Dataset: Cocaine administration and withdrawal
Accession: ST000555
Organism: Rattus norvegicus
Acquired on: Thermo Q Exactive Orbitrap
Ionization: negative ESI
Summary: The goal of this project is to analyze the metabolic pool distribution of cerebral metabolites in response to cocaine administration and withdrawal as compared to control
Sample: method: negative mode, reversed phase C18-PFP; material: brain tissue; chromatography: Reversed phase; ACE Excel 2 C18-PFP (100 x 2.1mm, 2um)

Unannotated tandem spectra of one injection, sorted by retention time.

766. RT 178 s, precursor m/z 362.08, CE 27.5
strong (>30%): 271.03 272.04 314.08
medium (5-30%): 197.97 199.04 200.09 269.99 302.10 313.15 326.13 344.08
weak (<5%): 312.27 325.01 342.95

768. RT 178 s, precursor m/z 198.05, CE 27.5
strong (>30%): 180.90
medium (5-30%): 165.03 182.00

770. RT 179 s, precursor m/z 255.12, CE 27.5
strong (>30%): 212.07 240.05
medium (5-30%): 241.17 255.08
weak (<5%): 211.06 213.11

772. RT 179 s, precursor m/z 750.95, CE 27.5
strong (>30%): 255.08 375.13

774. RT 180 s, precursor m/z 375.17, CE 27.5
strong (>30%): 255.11

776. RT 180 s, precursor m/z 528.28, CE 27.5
strong (>30%): 334.18 366.10
medium (5-30%): 335.12 367.21 390.15

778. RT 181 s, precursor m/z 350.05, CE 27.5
strong (>30%): 306.01

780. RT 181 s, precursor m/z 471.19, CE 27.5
strong (>30%): 309.12
medium (5-30%): 233.08
weak (<5%): 277.06

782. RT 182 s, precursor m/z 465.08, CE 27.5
strong (>30%): 271.99
medium (5-30%): 190.01 191.10 192.00 271.21 273.00

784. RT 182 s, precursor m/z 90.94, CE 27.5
strong (>30%): 90.95
medium (5-30%): 58.92 70.90
weak (<5%): 88.93

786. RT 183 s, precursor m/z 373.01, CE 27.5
strong (>30%): 241.15 255.05
medium (5-30%): 243.04 257.16 283.09 285.10 355.14
weak (<5%): 328.11 354.40

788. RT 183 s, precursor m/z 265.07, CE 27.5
strong (>30%): 194.01
medium (5-30%): 194.96 205.95
weak (<5%): 152.04 223.00

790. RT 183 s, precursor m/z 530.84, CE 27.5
strong (>30%): 264.99

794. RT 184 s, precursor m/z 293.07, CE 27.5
strong (>30%): 249.10
medium (5-30%): 250.11

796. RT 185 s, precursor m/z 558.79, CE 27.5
strong (>30%): 293.04
weak (<5%): 249.09 428.17 515.26 540.97

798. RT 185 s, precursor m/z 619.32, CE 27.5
strong (>30%): 357.16 448.31 454.19 505.30 575.32 576.34
medium (5-30%): 208.07 211.13 226.04 244.14 284.14 300.15 301.09 335.04 340.19 341.14 351.04 358.17 392.14 397.29 409.28 414.33 449.39 455.32 470.15 504.36 506.18 527.30 562.30 583.37 584.28 600.09 601.17 602.44
weak (<5%): 264.24 336.13

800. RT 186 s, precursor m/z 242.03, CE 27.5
strong (>30%): 224.93
medium (5-30%): 226.03

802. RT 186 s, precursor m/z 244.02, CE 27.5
strong (>30%): 226.87
medium (5-30%): 225.88

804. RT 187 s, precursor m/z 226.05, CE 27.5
strong (>30%): 180.95 181.95
weak (<5%): 182.94

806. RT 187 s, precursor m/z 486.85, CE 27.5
strong (>30%): 242.01 243.97
medium (5-30%): 243.11
weak (<5%): 224.95 227.02

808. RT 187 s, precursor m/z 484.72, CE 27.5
strong (>30%): 241.97
medium (5-30%): 224.90

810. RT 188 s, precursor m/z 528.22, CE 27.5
strong (>30%): 366.15
medium (5-30%): 334.19 335.25 367.15
weak (<5%): 390.09

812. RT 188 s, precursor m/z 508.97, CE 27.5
strong (>30%): 242.03 243.88
medium (5-30%): 224.99 226.98 243.05 245.01 265.13
weak (<5%): 225.98 263.01

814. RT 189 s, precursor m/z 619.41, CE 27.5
strong (>30%): 226.11 575.40 576.40
medium (5-30%): 208.13 209.03 211.09 264.07 365.09 375.08 388.05 409.24 456.24 504.38 600.13 601.20 602.08
weak (<5%): 183.15 212.13 227.12 308.21 352.31 373.31 374.06 410.36

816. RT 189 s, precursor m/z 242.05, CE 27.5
strong (>30%): 224.95
medium (5-30%): 225.96

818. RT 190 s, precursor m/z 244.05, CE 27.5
strong (>30%): 226.97
medium (5-30%): 226.16 227.94
weak (<5%): 200.09

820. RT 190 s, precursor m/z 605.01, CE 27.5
strong (>30%): 414.12
medium (5-30%): 412.17
weak (<5%): 588.19

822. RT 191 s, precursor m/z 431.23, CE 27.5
strong (>30%): 319.12 349.15 351.16
medium (5-30%): 273.08 275.19 305.24 320.08 350.20 352.13
weak (<5%): 243.21 306.29

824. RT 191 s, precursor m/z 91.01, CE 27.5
strong (>30%): 90.87
medium (5-30%): 58.94 70.94
weak (<5%): 88.82

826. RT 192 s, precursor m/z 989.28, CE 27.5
strong (>30%): 957.72 967.18
medium (5-30%): 949.35 958.54 966.48 968.06 971.17 972.07
weak (<5%): 948.39 970.25

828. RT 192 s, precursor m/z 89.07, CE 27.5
strong (>30%): 88.99
medium (5-30%): 87.90

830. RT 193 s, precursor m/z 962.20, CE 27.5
strong (>30%): 939.46 940.24
medium (5-30%): 677.62 706.86 851.33 855.72 877.70 878.43 882.70 904.23 904.93 930.60 931.51 941.08 952.51
weak (<5%): 678.44 706.02 847.08 852.22 879.20 882.00 944.00

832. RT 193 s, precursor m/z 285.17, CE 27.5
strong (>30%): 130.97 210.08 241.31
medium (5-30%): 194.14 197.15 210.98 222.12 223.15 224.21 240.66 242.18 266.09 267.09 268.06
weak (<5%): 113.09 132.16 191.11 198.41 213.15 249.22 283.04

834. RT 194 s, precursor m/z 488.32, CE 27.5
strong (>30%): 408.27
medium (5-30%): 376.25 406.22 409.25

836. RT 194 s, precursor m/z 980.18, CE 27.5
strong (>30%): 961.89 962.61
medium (5-30%): 878.22 878.94 885.11 886.21 894.04 925.11 934.08 940.82 942.29 949.08 950.04 957.85 958.65 971.17
weak (<5%): 932.78 934.88 937.11 939.77

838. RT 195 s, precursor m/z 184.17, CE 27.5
strong (>30%): 88.98 139.01 141.10 164.89 167.12
medium (5-30%): 56.99 68.85 97.05 101.09 108.94 112.97 121.14 124.96 128.63 139.90 152.08 166.03
weak (<5%): 84.69 96.22 155.08 163.02 184.00

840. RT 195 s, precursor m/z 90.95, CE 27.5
strong (>30%): 91.02
medium (5-30%): 58.98 70.96
weak (<5%): 88.85

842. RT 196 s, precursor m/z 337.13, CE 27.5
strong (>30%): 293.18

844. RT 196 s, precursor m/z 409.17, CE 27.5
strong (>30%): 329.20
medium (5-30%): 330.28

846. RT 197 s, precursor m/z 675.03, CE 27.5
strong (>30%): 293.08 337.04
medium (5-30%): 277.11 338.14
weak (<5%): 278.16 294.26
